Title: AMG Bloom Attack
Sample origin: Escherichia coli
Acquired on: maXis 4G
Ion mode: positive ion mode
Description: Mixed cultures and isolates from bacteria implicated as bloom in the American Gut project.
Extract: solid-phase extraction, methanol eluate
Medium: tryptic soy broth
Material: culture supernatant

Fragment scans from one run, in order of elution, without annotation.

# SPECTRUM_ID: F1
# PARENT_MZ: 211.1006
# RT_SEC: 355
(211.1001 100%)
(194.0766 2%)
(185.1026 1%)
(184.1079 1%)
(183.1103 8%)
(173.9371 1%)
(165.1084 2%)
(164.9776 2%)
(155.9473 2%)
(155.1176 2%)
(155.0436 4%)
(154.0418 16%)
(149.0629 2%)
(138.1056 2%)
(138.0782 2%)
(133.0461 2%)
(114.0670 4%)
(110.0368 4%)
(98.9551 2%)
(98.0396 5%)
(86.0778 7%)
END

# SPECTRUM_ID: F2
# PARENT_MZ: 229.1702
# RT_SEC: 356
(229.1694 34%)
(227.1316 5%)
(215.9000 9%)
(212.1122 7%)
(211.0690 29%)
(210.8784 8%)
(189.0201 7%)
(186.9133 9%)
(184.8321 7%)
(183.0795 7%)
(182.9774 12%)
(182.0650 8%)
(181.0630 100%)
(171.1031 7%)
(145.0936 6%)
(142.9602 9%)
(135.9431 7%)
(132.0793 9%)
(132.0296 7%)
(113.0825 9%)
(109.0799 10%)
(101.0413 11%)
(97.0821 11%)
(89.0426 16%)
(85.0849 9%)
(85.0613 8%)
(81.0522 16%)
END

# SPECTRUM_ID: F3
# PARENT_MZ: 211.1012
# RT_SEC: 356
(211.1013 100%)
(194.0755 1%)
(193.0952 1%)
(183.1087 4%)
(155.1294 3%)
(154.0327 1%)
(153.9810 1%)
(153.0331 2%)
(143.9704 1%)
(141.0770 1%)
(138.1011 4%)
(127.0602 1%)
(114.0664 5%)
(105.0171 1%)
(98.0394 7%)
(96.0623 1%)
(87.0735 1%)
(86.0770 21%)
(81.0571 2%)
END

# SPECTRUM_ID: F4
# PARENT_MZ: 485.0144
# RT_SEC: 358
(485.0150 100%)
(440.9236 5%)
(438.7760 5%)
(431.1202 8%)
(415.0876 6%)
(404.3402 9%)
(360.7696 6%)
(356.0246 7%)
(340.1528 7%)
(330.9405 6%)
(289.0729 5%)
(285.9667 6%)
(272.1039 6%)
(237.1120 8%)
(237.0330 6%)
(226.9924 9%)
(225.0086 7%)
(224.0168 5%)
(204.0845 8%)
(198.9494 6%)
(190.0251 8%)
(188.9375 7%)
(144.0059 6%)
(126.9679 7%)
(117.0517 7%)
(110.0457 7%)
(106.0286 9%)
(89.0340 7%)
END

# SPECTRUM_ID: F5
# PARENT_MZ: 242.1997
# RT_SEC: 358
(242.1977 100%)
(218.8232 7%)
(217.0907 5%)
(202.0479 5%)
(197.0852 6%)
(154.0447 9%)
(152.0964 6%)
(141.0796 9%)
(133.9455 6%)
(98.0382 9%)
(86.0738 7%)
(86.0279 10%)
END

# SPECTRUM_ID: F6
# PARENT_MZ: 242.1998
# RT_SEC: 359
(242.1983 100%)
(239.0557 5%)
(237.8963 7%)
(225.1122 4%)
(196.9684 5%)
(175.0575 3%)
(154.0258 3%)
(152.0284 5%)
(144.1142 5%)
(137.0174 10%)
(123.0345 6%)
(120.0556 7%)
(91.0350 4%)
(85.0820 5%)
END

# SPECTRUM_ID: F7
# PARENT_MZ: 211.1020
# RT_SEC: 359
(211.1023 100%)
(183.1146 12%)
(170.9078 2%)
(168.0263 2%)
(166.0927 2%)
(155.1203 2%)
(155.0483 3%)
(154.0440 6%)
(153.0383 2%)
(140.1084 2%)
(139.1077 2%)
(138.0987 4%)
(114.0660 2%)
(110.0475 1%)
(100.0227 1%)
(98.0389 9%)
(97.9692 3%)
(86.0778 25%)
END

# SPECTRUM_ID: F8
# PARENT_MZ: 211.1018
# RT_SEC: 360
(211.1024 100%)
(194.0760 1%)
(192.0661 2%)
(185.1247 1%)
(184.1120 1%)
(183.1134 11%)
(161.9805 2%)
(157.9943 1%)
(156.1240 3%)
(155.1236 2%)
(155.0469 3%)
(154.0451 3%)
(154.0238 2%)
(153.0346 1%)
(151.1132 2%)
(139.1091 1%)
(138.0984 3%)
(137.0457 1%)
(127.0594 1%)
(123.0548 1%)
(115.0639 1%)
(114.0696 2%)
(99.0430 1%)
(98.0395 4%)
(97.0762 1%)
(87.0803 2%)
(86.0785 10%)
END

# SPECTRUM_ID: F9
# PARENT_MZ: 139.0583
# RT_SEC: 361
(139.0593 100%)
(126.0055 7%)
(122.0084 6%)
(121.0668 6%)
(121.0468 25%)
(121.0176 5%)
(117.9222 7%)
(115.9773 5%)
(111.0658 6%)
(95.0536 6%)
(80.9316 15%)
END

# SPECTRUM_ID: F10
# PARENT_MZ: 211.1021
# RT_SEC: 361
(211.1028 100%)
(185.1318 1%)
(184.1215 2%)
(184.1007 2%)
(183.1123 7%)
(176.0122 3%)
(155.0465 1%)
(154.0419 4%)
(153.0390 1%)
(151.0520 1%)
(150.0952 1%)
(146.0221 1%)
(141.0741 2%)
(139.0275 2%)
(138.0982 5%)
(126.0946 2%)
(114.0772 1%)
(98.0825 1%)
(98.0422 11%)
(86.0785 21%)
END

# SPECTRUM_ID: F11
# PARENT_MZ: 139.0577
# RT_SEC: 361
(139.0581 100%)
(136.9518 6%)
(126.9120 8%)
(122.0548 6%)
(113.0836 6%)
(111.0650 8%)
(111.0509 6%)
(110.0748 6%)
(109.0529 19%)
(97.0548 6%)
(80.9301 17%)
END

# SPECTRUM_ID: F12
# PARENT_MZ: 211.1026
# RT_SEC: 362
(211.1025 100%)
(184.1132 3%)
(183.1121 4%)
(183.0835 1%)
(180.0248 1%)
(168.1072 1%)
(166.0865 2%)
(159.0619 1%)
(159.0138 2%)
(156.1253 2%)
(155.1265 1%)
(154.0411 3%)
(146.0029 1%)
(138.0981 5%)
(137.9853 1%)
(124.0917 1%)
(122.0729 1%)
(114.0692 5%)
(102.9435 1%)
(98.0418 6%)
(86.0772 15%)
(82.0590 1%)
END

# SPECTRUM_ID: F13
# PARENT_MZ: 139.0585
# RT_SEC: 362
(139.0584 100%)
(121.0492 24%)
(111.0628 7%)
(109.0542 4%)
(108.0449 5%)
(85.0151 7%)
END

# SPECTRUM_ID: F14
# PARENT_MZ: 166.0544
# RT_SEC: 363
(166.0556 33%)
(159.9433 5%)
(149.0811 3%)
(149.0255 4%)
(148.0450 3%)
(147.0620 3%)
(147.0165 4%)
(143.9790 3%)
(139.0583 7%)
(136.0228 3%)
(133.0469 3%)
(131.0258 5%)
(131.0147 4%)
(122.0439 4%)
(121.0568 18%)
(120.0565 100%)
(115.9422 7%)
(108.0379 4%)
(105.0446 3%)
(103.0351 3%)
(84.9413 15%)
END

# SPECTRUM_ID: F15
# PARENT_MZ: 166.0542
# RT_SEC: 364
(166.0533 27%)
(152.0409 3%)
(149.0317 6%)
(139.0967 3%)
(136.0274 3%)
(134.0464 4%)
(131.0236 9%)
(128.9246 3%)
(124.0636 3%)
(123.0666 3%)
(121.0599 5%)
(120.9623 3%)
(120.0565 100%)
(108.0418 2%)
(95.0421 7%)
(84.9420 10%)
(83.0440 3%)
END

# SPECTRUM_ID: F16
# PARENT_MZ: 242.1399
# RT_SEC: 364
(242.1398 100%)
(238.8726 7%)
(226.1169 11%)
(225.1163 93%)
(225.0757 9%)
(198.1334 9%)
(197.1248 35%)
(196.9714 9%)
(181.0634 7%)
(171.0548 8%)
(167.0018 6%)
(165.0615 7%)
(154.0430 6%)
(153.1210 13%)
(152.1135 6%)
(150.0633 6%)
(141.0785 43%)
(136.0517 5%)
(120.0619 15%)
(115.9459 6%)
(113.0825 19%)
(113.0102 11%)
(112.0530 18%)
(96.0614 10%)
(95.0515 10%)
(85.0668 8%)
(84.0611 24%)
END

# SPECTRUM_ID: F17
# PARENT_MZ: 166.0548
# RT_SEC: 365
(166.0525 15%)
(149.0271 5%)
(144.9682 4%)
(143.9709 3%)
(139.0928 4%)
(139.0606 5%)
(132.0202 5%)
(131.0144 6%)
(128.0031 4%)
(125.9625 4%)
(123.0544 3%)
(122.0503 3%)
(121.0618 3%)
(121.0215 4%)
(120.0575 100%)
(103.0326 3%)
(84.9458 12%)
END

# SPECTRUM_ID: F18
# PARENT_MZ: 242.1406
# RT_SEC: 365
(242.1396 100%)
(238.8737 4%)
(225.1506 10%)
(225.1144 29%)
(225.0729 7%)
(221.1019 11%)
(214.8685 5%)
(196.0669 7%)
(177.0669 12%)
(170.0656 7%)
(169.1376 10%)
(169.0685 5%)
(166.9930 7%)
(165.0593 10%)
(154.1294 4%)
(154.0368 13%)
(142.0793 11%)
(129.0748 8%)
(120.0552 24%)
(113.0779 10%)
(98.0280 12%)
(86.0789 11%)
(85.0202 15%)
(84.0648 35%)
(81.0501 10%)
END

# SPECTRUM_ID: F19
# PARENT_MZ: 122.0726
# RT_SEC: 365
(122.0734 58%)
(106.9153 6%)
(105.0504 100%)
(88.0029 14%)
END

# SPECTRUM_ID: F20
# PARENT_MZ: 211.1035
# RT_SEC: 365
(211.1042 100%)
(209.0899 1%)
(190.0601 1%)
(184.1206 2%)
(183.1114 5%)
(181.7845 1%)
(168.1015 1%)
(168.0340 2%)
(167.1226 2%)
(161.9770 1%)
(155.1212 2%)
(154.0671 2%)
(154.0430 4%)
(153.0341 2%)
(138.1008 8%)
(114.0672 4%)
(110.0492 3%)
(98.0421 8%)
(87.0806 2%)
(86.0796 18%)
(85.0879 2%)
END

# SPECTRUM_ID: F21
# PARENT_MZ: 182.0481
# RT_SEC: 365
(182.0453 100%)
(165.0714 10%)
(165.0503 9%)
(158.0801 13%)
(156.0543 13%)
(156.0338 9%)
(155.0899 7%)
(154.1015 7%)
(153.1100 34%)
(140.9215 6%)
(140.0352 10%)
(138.0369 5%)
(124.0401 13%)
(123.0140 6%)
(119.0436 21%)
(112.0405 10%)
(105.0468 7%)
(105.0248 8%)
(98.9579 5%)
(93.0228 13%)
END

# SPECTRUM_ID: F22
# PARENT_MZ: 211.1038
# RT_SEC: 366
(211.1036 100%)
(186.9539 1%)
(185.0303 1%)
(183.1074 2%)
(177.9521 1%)
(168.1053 1%)
(156.0407 1%)
(155.1213 2%)
(154.0437 10%)
(153.0411 1%)
(148.9774 1%)
(138.1022 1%)
(137.0685 1%)
(127.0587 2%)
(116.9475 1%)
(114.0686 3%)
(110.0400 2%)
(98.0387 6%)
(87.0850 2%)
(86.0796 16%)
END

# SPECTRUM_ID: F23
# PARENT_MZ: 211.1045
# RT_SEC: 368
(211.1036 100%)
(185.1462 2%)
(183.1135 5%)
(161.0643 2%)
(155.1256 1%)
(155.0482 2%)
(154.0453 3%)
(153.0370 1%)
(144.0508 1%)
(140.1143 1%)
(138.1140 2%)
(138.1016 3%)
(127.0611 3%)
(125.0454 1%)
(118.9785 1%)
(114.0697 7%)
(99.0447 1%)
(98.0416 6%)
(97.0452 2%)
(87.0816 2%)
(86.0795 18%)
END

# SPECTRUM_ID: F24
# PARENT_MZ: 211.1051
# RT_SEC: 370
(211.1052 100%)
(209.0929 2%)
(195.0713 2%)
(194.0842 1%)
(194.0572 1%)
(185.1263 1%)
(184.1167 1%)
(183.1164 6%)
(166.0923 2%)
(165.1074 2%)
(161.0783 1%)
(154.0455 3%)
(153.0291 1%)
(145.0223 2%)
(140.1175 1%)
(127.0656 1%)
(125.0476 1%)
(124.0499 2%)
(114.0674 2%)
(114.0046 1%)
(98.0384 7%)
(96.0214 1%)
(86.0779 11%)
END

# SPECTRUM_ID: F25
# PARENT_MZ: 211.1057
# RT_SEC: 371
(211.1059 100%)
(185.1311 2%)
(183.1187 7%)
(182.8826 2%)
(167.1251 1%)
(166.0839 1%)
(166.0037 2%)
(165.1099 1%)
(163.0669 1%)
(156.1275 1%)
(155.1283 3%)
(155.0513 2%)
(154.0440 3%)
(148.9872 1%)
(138.1020 9%)
(135.0860 1%)
(114.0786 1%)
(114.0635 1%)
(112.0031 1%)
(109.0798 2%)
(100.0073 2%)
(99.0399 3%)
(98.0397 14%)
(87.0844 2%)
(86.0799 11%)
END

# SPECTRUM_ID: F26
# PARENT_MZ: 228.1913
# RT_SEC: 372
(228.1898 100%)
(213.0890 7%)
(211.0737 8%)
(206.0382 11%)
(182.1219 8%)
(182.0254 8%)
(181.0634 59%)
(169.9556 7%)
(169.0654 11%)
(148.9831 9%)
(142.0595 5%)
(125.0457 8%)
(124.0517 7%)
(114.0724 9%)
(86.0814 12%)
END

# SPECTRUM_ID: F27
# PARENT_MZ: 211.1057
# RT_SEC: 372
(211.1064 100%)
(209.0911 1%)
(183.1354 2%)
(183.1142 3%)
(171.0609 2%)
(166.0874 2%)
(165.1070 2%)
(155.1263 2%)
(155.0565 2%)
(154.0402 3%)
(149.0812 2%)
(148.9172 1%)
(138.1039 2%)
(134.9309 2%)
(114.0703 4%)
(111.0693 2%)
(110.0600 3%)
(99.0419 1%)
(98.0416 10%)
(86.0800 19%)
(86.0432 2%)
(85.0492 2%)
(82.0494 1%)
END

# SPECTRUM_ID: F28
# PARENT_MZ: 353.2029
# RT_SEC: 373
(353.2029 100%)
(333.2382 5%)
(331.2583 8%)
(317.0317 5%)
(313.2386 6%)
(313.0502 6%)
(290.0182 6%)
(272.0412 4%)
(269.1206 12%)
(254.9785 6%)
(242.2373 5%)
(238.1445 9%)
(233.9574 5%)
(231.0795 5%)
(210.9791 6%)
(195.9853 5%)
(171.9848 6%)
(171.0846 7%)
(164.0115 6%)
(162.9560 5%)
(148.9855 9%)
(141.0887 6%)
(133.0789 7%)
(117.0529 6%)
(116.0284 5%)
(107.0301 7%)
(99.0424 7%)
(94.9993 5%)
END

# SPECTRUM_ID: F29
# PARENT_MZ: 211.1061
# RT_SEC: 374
(211.1066 100%)
(209.0472 1%)
(194.0724 1%)
(185.0748 1%)
(184.9484 1%)
(184.1204 1%)
(183.1124 7%)
(174.9802 1%)
(157.0552 1%)
(155.1265 3%)
(154.0315 2%)
(153.0346 1%)
(150.1070 1%)
(148.9812 1%)
(140.1190 2%)
(138.1024 1%)
(126.1023 1%)
(126.0506 1%)
(110.0587 1%)
(98.0384 2%)
(86.0802 12%)
END

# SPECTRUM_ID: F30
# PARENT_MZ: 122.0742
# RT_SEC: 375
(122.0733 45%)
(105.0508 100%)
(105.0154 7%)
(98.9726 7%)
(95.0181 8%)
(80.9158 6%)
END

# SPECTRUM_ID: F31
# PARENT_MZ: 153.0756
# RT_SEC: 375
(153.0744 100%)
(135.0384 5%)
(110.0364 23%)
(93.0161 7%)
END

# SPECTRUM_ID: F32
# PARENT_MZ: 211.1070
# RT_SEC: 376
(211.1071 100%)
(209.0766 1%)
(192.0484 1%)
(184.1198 1%)
(183.1166 5%)
(167.9126 2%)
(166.9903 1%)
(165.1116 1%)
(156.0498 1%)
(155.1301 1%)
(154.0442 5%)
(154.0192 2%)
(153.0479 1%)
(151.0016 1%)
(148.0478 1%)
(141.0878 3%)
(139.1095 1%)
(138.0960 3%)
(137.0489 1%)
(127.0620 1%)
(126.0334 1%)
(115.0744 1%)
(98.0416 10%)
(86.0801 16%)
END

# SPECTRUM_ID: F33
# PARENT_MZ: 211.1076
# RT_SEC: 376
(211.1077 100%)
(189.0421 2%)
(185.1321 1%)
(183.1150 7%)
(182.0371 1%)
(175.0768 1%)
(168.0423 1%)
(167.1227 2%)
(156.1336 2%)
(155.1272 1%)
(154.0464 10%)
(138.1026 4%)
(133.0831 2%)
(127.0636 1%)
(114.0704 5%)
(98.0399 9%)
(97.0555 1%)
(86.0810 20%)
(81.0543 2%)
(81.0186 1%)
END

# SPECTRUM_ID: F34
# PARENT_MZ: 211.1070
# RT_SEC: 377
(211.1071 100%)
(184.1231 2%)
(183.1129 5%)
(165.1132 1%)
(156.1107 1%)
(155.1218 3%)
(154.0500 4%)
(153.0376 4%)
(150.9984 2%)
(143.9715 1%)
(138.1043 7%)
(130.9802 1%)
(127.0634 2%)
(126.0472 1%)
(114.0724 5%)
(113.0499 1%)
(100.0554 2%)
(98.0425 12%)
(86.0807 18%)
END

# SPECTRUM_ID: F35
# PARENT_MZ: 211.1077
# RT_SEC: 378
(211.1087 100%)
(194.0913 2%)
(193.1017 2%)
(192.0357 1%)
(184.1151 1%)
(183.1190 9%)
(168.0474 1%)
(167.0932 3%)
(167.0325 2%)
(166.0916 1%)
(155.1295 5%)
(154.0455 10%)
(154.0170 1%)
(151.0550 2%)
(146.0011 2%)
(138.1025 5%)
(130.9662 1%)
(127.0681 2%)
(125.0481 2%)
(114.0699 8%)
(113.0108 2%)
(98.0390 9%)
(86.0807 15%)
END

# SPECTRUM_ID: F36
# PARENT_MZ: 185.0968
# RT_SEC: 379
(185.0990 100%)
(166.0975 7%)
(163.9348 7%)
(163.0904 18%)
(161.9460 7%)
(157.1046 9%)
(156.0933 9%)
(154.0431 11%)
(154.0054 9%)
(152.0380 9%)
(149.9203 11%)
(143.9341 15%)
(134.9405 8%)
(128.0343 7%)
(125.9227 10%)
(119.9440 6%)
(117.9616 17%)
(115.9412 18%)
(114.9363 16%)
(114.0755 22%)
(95.0150 11%)
(90.0593 9%)
(81.0181 11%)
END

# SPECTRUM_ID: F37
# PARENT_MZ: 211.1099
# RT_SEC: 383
(211.1106 100%)
(209.0683 1%)
(195.0658 1%)
(183.1196 13%)
(168.1198 2%)
(167.1254 1%)
(167.0992 1%)
(166.0947 1%)
(166.0229 2%)
(155.1299 3%)
(154.0491 6%)
(153.0204 2%)
(143.9710 2%)
(138.1085 2%)
(127.0495 2%)
(125.0445 2%)
(114.0737 3%)
(110.0416 2%)
(109.0467 1%)
(98.0428 10%)
(86.0805 24%)
(83.0666 2%)
END

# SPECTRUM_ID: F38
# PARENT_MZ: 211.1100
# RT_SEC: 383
(211.1097 100%)
(194.0643 2%)
(184.1048 2%)
(183.8316 1%)
(183.1178 10%)
(155.1311 2%)
(155.0572 2%)
(154.0479 6%)
(151.0166 2%)
(148.9397 2%)
(138.1060 4%)
(135.0934 2%)
(131.9118 2%)
(124.0556 2%)
(114.1104 3%)
(114.0732 4%)
(99.0482 2%)
(98.0424 6%)
(86.0817 17%)
(84.9447 2%)
END

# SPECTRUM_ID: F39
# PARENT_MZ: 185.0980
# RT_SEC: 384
(185.0998 100%)
(181.9485 8%)
(179.9471 21%)
(165.1096 12%)
(163.9333 16%)
(161.9134 6%)
(157.1082 19%)
(156.0829 9%)
(150.9756 10%)
(143.9722 7%)
(143.0349 12%)
(141.0848 8%)
(140.0894 25%)
(134.9422 14%)
(132.9364 5%)
(123.9325 12%)
(118.9455 11%)
(116.9484 24%)
(115.9459 8%)
(95.0704 11%)
(94.0500 11%)
(92.9337 12%)
(86.0818 14%)
END

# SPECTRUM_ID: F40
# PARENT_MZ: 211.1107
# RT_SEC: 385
(211.1104 100%)
(184.1280 2%)
(183.1197 3%)
(177.0233 1%)
(171.0917 2%)
(168.0431 1%)
(167.1254 1%)
(167.0931 2%)
(166.0681 2%)
(156.1335 2%)
(155.1350 3%)
(154.0449 1%)
(138.1017 2%)
(115.9791 2%)
(115.0800 1%)
(114.0680 4%)
(99.0440 1%)
(98.0436 10%)
(87.0836 3%)
(86.9437 2%)
(86.0824 11%)
END

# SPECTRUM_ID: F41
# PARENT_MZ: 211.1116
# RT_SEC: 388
(211.1123 100%)
(209.1016 2%)
(195.0639 1%)
(184.1191 2%)
(183.1234 10%)
(170.9793 2%)
(168.1131 1%)
(168.0484 3%)
(166.0861 2%)
(156.1268 2%)
(155.1278 2%)
(155.0516 3%)
(154.0465 5%)
(151.0333 2%)
(138.1062 4%)
(138.0783 2%)
(137.0578 3%)
(127.0634 2%)
(126.0598 2%)
(115.0639 1%)
(114.0720 6%)
(110.0405 2%)
(102.9399 2%)
(98.0450 9%)
(86.0815 20%)
END

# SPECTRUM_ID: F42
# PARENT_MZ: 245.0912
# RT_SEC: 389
(245.0903 100%)
(221.1145 11%)
(220.8703 10%)
(212.1141 15%)
(209.0198 6%)
(206.8707 12%)
(206.1090 11%)
(203.1053 7%)
(201.0995 9%)
(191.1793 5%)
(182.0751 9%)
(181.0862 14%)
(174.9983 10%)
(171.0615 15%)
(162.8766 7%)
(155.0504 9%)
(154.0516 10%)
(148.9377 8%)
(147.0900 10%)
(134.0454 9%)
(120.0620 51%)
(115.9839 13%)
(98.0421 8%)
(95.0721 8%)
END

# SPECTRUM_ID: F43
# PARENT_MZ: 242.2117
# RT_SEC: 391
(242.2112 100%)
(238.8348 6%)
(225.1337 9%)
(225.0941 7%)
(208.1790 3%)
(201.0844 2%)
(192.9878 5%)
(182.8853 3%)
(144.0567 3%)
(126.0544 5%)
(116.0941 7%)
(85.0692 7%)
(84.0668 4%)
(81.0545 8%)
END

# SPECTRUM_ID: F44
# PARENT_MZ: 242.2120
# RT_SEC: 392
(242.2134 100%)
(233.8719 9%)
(225.1296 14%)
(225.0595 5%)
(220.8752 9%)
(210.0548 5%)
(202.8656 7%)
(197.1292 14%)
(197.0950 12%)
(192.8458 8%)
(183.0292 10%)
(182.8824 12%)
(169.9876 10%)
(154.0466 6%)
(141.0782 8%)
(133.9543 6%)
(119.0329 5%)
(109.0821 7%)
END

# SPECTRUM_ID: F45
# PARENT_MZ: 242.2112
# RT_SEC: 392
(242.2103 100%)
(225.1252 23%)
(225.0794 14%)
(209.0384 13%)
(197.1364 19%)
(159.0842 10%)
(154.0499 18%)
(129.0850 13%)
(120.0545 11%)
(105.0166 13%)
(84.0678 26%)
END

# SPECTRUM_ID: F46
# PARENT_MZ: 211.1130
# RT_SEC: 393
(211.1131 100%)
(196.0696 2%)
(184.1047 1%)
(183.1257 3%)
(168.1157 1%)
(155.1313 3%)
(154.0506 5%)
(138.1064 4%)
(138.0910 1%)
(138.0582 2%)
(131.0264 1%)
(129.0276 1%)
(126.0360 1%)
(115.0781 1%)
(114.0732 5%)
(99.0457 1%)
(98.0435 6%)
(96.9276 1%)
(91.0341 1%)
(86.0825 20%)
END

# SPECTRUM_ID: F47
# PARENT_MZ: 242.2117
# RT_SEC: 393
(242.2135 100%)
(226.1922 6%)
(226.1420 6%)
(226.1199 5%)
(225.1271 4%)
(225.0861 6%)
(224.1989 3%)
(217.1024 7%)
(217.0770 4%)
(208.0202 6%)
(206.0463 4%)
(185.1050 6%)
(152.1143 6%)
(129.0835 6%)
(123.0936 6%)
(123.0735 6%)
(97.0066 5%)
(81.0547 7%)
END

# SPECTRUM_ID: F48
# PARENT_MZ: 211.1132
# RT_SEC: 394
(211.1123 100%)
(195.0117 1%)
(183.1224 10%)
(155.1312 6%)
(154.0656 2%)
(154.0448 2%)
(154.0218 2%)
(117.0067 2%)
(115.0769 2%)
(114.0738 13%)
(109.0578 2%)
(98.0445 7%)
(86.0820 12%)
(80.9360 2%)
END

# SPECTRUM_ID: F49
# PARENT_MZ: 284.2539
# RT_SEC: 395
(284.2549 100%)
(261.8614 3%)
(251.8530 4%)
(242.2156 14%)
(240.8517 4%)
(240.2393 6%)
(239.2826 4%)
(228.8615 4%)
(224.9881 3%)
(223.0714 5%)
(170.1359 3%)
(161.1125 4%)
(127.1258 4%)
(101.0404 6%)
(88.0618 4%)
END

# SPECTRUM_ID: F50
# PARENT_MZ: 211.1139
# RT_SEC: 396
(211.1130 100%)
(185.1286 1%)
(183.1186 5%)
(180.0742 1%)
(171.0901 2%)
(165.0584 1%)
(160.9895 2%)
(155.0481 1%)
(154.0560 3%)
(139.1123 1%)
(138.1105 4%)
(127.0666 2%)
(125.0544 2%)
(120.0243 1%)
(115.9860 2%)
(114.0745 6%)
(112.0108 2%)
(98.0428 7%)
(97.0500 1%)
(87.0843 2%)
(86.0825 12%)
(81.0194 2%)
END

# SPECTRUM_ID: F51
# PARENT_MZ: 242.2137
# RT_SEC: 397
(242.2139 100%)
(236.1976 1%)
(226.1304 6%)
(225.1292 12%)
(221.0481 1%)
(219.0359 2%)
(211.0842 3%)
(210.0560 2%)
(197.1408 3%)
(189.9743 1%)
(178.9778 1%)
(170.0719 2%)
(167.0562 2%)
(158.1240 2%)
(141.0817 2%)
(136.0559 2%)
(130.0690 2%)
(120.0602 3%)
(113.0850 4%)
(98.0478 3%)
(97.0898 5%)
(86.0832 2%)
(85.0258 2%)
(84.0686 3%)
(83.0723 3%)
(81.0502 2%)
END
